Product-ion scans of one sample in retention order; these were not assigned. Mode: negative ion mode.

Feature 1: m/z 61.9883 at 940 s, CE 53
STRONG [over 10%] | 61.9884

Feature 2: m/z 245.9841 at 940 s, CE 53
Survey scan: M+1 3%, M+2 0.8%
STRONG [over 10%] | 61.9884

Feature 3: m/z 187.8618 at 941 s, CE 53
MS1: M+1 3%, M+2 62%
STRONG [over 10%] | 61.9884 / 141.8694 / 159.8800
WEAK [up to 10%] | 187.8617

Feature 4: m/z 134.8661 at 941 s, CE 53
STRONG [over 10%] | 134.8669
WEAK [up to 10%] | 61.4671 / 62.0410 / 62.1432 / 63.0058 / 63.4883 / 81.5161 / 82.8329 / 95.4173 / 115.4982

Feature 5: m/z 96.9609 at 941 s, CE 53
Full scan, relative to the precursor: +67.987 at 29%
STRONG [over 10%] | 78.9594 / 79.9577 / 96.9611
WEAK [up to 10%] | 91.9932

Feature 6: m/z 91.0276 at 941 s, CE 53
STRONG [over 10%] | 54.9093 / 56.1954 / 69.9822

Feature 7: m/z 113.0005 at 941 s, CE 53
STRONG [over 10%] | 68.9958

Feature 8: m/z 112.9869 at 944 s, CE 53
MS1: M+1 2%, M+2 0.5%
STRONG [over 10%] | 68.9959

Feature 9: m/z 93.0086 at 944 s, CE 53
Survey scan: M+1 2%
STRONG [over 10%] | 52.3460 / 65.0146 / 66.5039 / 70.7143 / 79.1575 / 93.0103

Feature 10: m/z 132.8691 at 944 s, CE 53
STRONG [over 10%] | 68.9958 / 112.9871 / 132.8692

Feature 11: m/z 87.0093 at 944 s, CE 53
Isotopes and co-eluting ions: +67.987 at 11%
STRONG [over 10%] | 59.5614 / 60.4477 / 77.1504 / 87.0093

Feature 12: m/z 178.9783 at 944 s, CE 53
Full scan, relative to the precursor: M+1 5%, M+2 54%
STRONG [over 10%] | 84.9913 / 91.9904
WEAK [up to 10%] | 53.1385 / 53.3027 / 57.8268 / 60.2897 / 62.0791 / 106.8134 / 144.5322

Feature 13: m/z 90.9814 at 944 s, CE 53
STRONG [over 10%] | 77.0127

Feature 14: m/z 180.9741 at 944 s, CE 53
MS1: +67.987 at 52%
STRONG [over 10%] | 68.9963 / 77.9649 / 83.0259 / 92.9212 / 96.9613 / 112.9865 / 142.0641

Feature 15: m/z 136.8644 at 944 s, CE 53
STRONG [over 10%] | 71.8909 / 91.9908 / 93.0354 / 136.8645
WEAK [up to 10%] | 88.8619 / 109.0736 / 118.1096

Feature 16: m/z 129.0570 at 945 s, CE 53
STRONG [over 10%] | 61.9882 / 62.0603 / 84.9437 / 95.0822 / 125.1628

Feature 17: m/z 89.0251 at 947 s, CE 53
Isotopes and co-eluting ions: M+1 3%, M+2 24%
STRONG [over 10%] | 89.0252
WEAK [up to 10%] | 54.9073 / 71.7205

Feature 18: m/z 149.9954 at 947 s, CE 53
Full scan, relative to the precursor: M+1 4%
STRONG [over 10%] | 50.7097 / 52.4109 / 62.6539 / 64.2629 / 68.1894 / 85.8414 / 137.6035 / 141.4203 / 146.3197 / 149.9955

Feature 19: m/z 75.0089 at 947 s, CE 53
STRONG [over 10%] | 75.0090
WEAK [up to 10%] | 53.9371 / 58.7227 / 70.2037

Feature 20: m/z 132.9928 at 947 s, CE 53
STRONG [over 10%] | 68.9959 / 112.9873
WEAK [up to 10%] | 65.0875 / 91.9910

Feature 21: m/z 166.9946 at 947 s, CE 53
STRONG [over 10%] | 57.4659 / 68.9959 / 71.7163 / 130.3943 / 137.8363
WEAK [up to 10%] | 52.6676 / 55.7765 / 56.1853 / 70.2401 / 93.3788

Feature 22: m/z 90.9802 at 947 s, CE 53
STRONG [over 10%] | 56.4370 / 58.3564 / 66.4739 / 85.8499

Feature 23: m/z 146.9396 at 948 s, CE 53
STRONG [over 10%] | 61.9884

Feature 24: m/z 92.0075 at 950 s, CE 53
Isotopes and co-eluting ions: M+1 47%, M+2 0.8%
STRONG [over 10%] | 52.5861 / 53.0224 / 56.1306 / 57.4837 / 59.6717 / 64.6836 / 65.5382

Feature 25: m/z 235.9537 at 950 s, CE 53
STRONG [over 10%] | 61.9884

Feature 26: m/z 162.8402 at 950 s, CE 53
STRONG [over 10%] | 51.0076 / 61.9883 / 118.9943 / 162.8406

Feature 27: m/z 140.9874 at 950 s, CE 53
STRONG [over 10%] | 68.9958 / 83.6210 / 87.8089 / 91.9922 / 95.3615 / 101.1488 / 102.2193 / 124.6724 / 127.8228 / 132.3340

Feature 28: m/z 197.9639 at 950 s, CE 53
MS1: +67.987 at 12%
STRONG [over 10%] | 61.9884 / 68.9959

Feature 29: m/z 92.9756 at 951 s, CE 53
STRONG [over 10%] | 63.0282 / 65.0148 / 85.8762

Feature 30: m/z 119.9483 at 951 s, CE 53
STRONG [over 10%] | 61.9883
WEAK [up to 10%] | 55.7892 / 89.0593 / 90.7497 / 91.9919

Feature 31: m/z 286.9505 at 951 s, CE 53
STRONG [over 10%] | 68.9958 / 112.9870 / 214.9151
WEAK [up to 10%] | 75.9869 / 90.9555 / 154.9494 / 200.0654

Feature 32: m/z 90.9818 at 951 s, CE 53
STRONG [over 10%] | 55.8301 / 56.2172 / 61.3285 / 62.6435 / 68.1144

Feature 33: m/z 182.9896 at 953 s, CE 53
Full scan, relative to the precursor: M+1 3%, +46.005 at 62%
STRONG [over 10%] | 68.9959 / 112.9871

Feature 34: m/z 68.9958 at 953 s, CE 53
STRONG [over 10%] | 51.6702 / 53.0003 / 56.9069 / 60.3387

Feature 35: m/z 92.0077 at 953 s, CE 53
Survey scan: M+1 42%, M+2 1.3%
STRONG [over 10%] | 64.7990 / 65.4515 / 78.4652 / 86.7027

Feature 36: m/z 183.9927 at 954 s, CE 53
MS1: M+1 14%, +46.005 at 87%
STRONG [over 10%] | 68.9958 / 69.9992 / 112.9867 / 113.9901

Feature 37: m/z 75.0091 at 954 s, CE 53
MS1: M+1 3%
STRONG [over 10%] | 75.0091

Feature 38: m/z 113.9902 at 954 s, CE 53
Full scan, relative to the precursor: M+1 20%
STRONG [over 10%] | 59.1615 / 68.9958 / 69.9993 / 97.7898

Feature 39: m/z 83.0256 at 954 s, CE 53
STRONG [over 10%] | 83.0256
WEAK [up to 10%] | 55.0001 / 65.8272 / 67.8339

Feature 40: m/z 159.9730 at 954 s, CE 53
STRONG [over 10%] | 61.9883
WEAK [up to 10%] | 141.8696

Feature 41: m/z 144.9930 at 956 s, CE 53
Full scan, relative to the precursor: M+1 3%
STRONG [over 10%] | 66.9747 / 71.8955 / 72.9140 / 78.9661 / 80.9961 / 91.9913 / 96.9500 / 96.9769 / 98.9730 / 115.9216

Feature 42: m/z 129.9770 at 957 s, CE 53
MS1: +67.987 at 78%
STRONG [over 10%] | 61.9883

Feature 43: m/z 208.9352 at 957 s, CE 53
STRONG [over 10%] | 68.9957 / 75.9806 / 93.1566 / 101.1573 / 108.7139 / 112.5973 / 125.6638 / 128.5422 / 154.9500 / 178.7333

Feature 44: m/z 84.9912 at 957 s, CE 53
STRONG [over 10%] | 78.9876 / 84.9913
WEAK [up to 10%] | 54.4160 / 66.2769 / 77.2531

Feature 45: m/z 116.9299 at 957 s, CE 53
STRONG [over 10%] | 59.0138 / 91.9912 / 99.9269 / 116.9302

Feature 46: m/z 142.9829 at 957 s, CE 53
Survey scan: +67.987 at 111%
STRONG [over 10%] | 50.3171 / 55.2296 / 74.6858 / 75.0090 / 79.5394 / 88.4336 / 91.9913 / 92.4278 / 110.6254 / 129.9586

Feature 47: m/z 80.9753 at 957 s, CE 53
STRONG [over 10%] | 61.9268

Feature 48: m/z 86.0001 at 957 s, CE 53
STRONG [over 10%] | 55.9518 / 64.7640 / 64.8402 / 65.5066 / 77.4714 / 86.0001

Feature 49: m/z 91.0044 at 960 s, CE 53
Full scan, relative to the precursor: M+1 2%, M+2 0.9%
STRONG [over 10%] | 52.6861 / 63.2112 / 65.1513 / 68.7387 / 81.0124 / 81.0936 / 86.6406

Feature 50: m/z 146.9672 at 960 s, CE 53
STRONG [over 10%] | 61.9884

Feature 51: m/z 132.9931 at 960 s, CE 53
STRONG [over 10%] | 68.9959 / 112.9873
WEAK [up to 10%] | 91.9908

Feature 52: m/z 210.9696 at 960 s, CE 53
STRONG [over 10%] | 68.9958
WEAK [up to 10%] | 112.9871 / 134.8751 / 176.8605 / 179.0202

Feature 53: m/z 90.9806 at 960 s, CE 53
STRONG [over 10%] | 50.6471 / 51.5230 / 71.1745 / 72.9934 / 86.7218

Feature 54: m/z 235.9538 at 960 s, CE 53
STRONG [over 10%] | 61.9883
WEAK [up to 10%] | 62.6648 / 91.9902 / 104.6612 / 109.5853 / 113.6210 / 123.4141 / 125.2713 / 159.9520 / 200.3181

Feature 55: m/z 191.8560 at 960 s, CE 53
STRONG [over 10%] | 50.0324 / 61.9884 / 77.9602 / 87.9056 / 91.9917 / 130.9442 / 145.8640 / 163.8751

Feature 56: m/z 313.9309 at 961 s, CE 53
STRONG [over 10%] | 61.9884 / 91.9904
WEAK [up to 10%] | 96.0822 / 117.5654 / 135.1992 / 151.2381 / 211.4563

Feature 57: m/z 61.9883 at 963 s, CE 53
STRONG [over 10%] | 61.9883

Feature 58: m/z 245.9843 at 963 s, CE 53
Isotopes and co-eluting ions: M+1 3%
STRONG [over 10%] | 61.9883

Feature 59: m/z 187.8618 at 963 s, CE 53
STRONG [over 10%] | 61.9884 / 141.8694 / 159.8798
WEAK [up to 10%] | 91.9917 / 187.8625

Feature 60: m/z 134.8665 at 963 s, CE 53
STRONG [over 10%] | 134.8668
WEAK [up to 10%] | 65.9930 / 67.9871 / 81.9662 / 89.0253 / 91.9899

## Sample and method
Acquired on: Thermo Q Exactive Orbitrap
Run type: blank
Dataset: Rapid modulation of gut microbiota composition by hypothalamic circuits in mice
Accession: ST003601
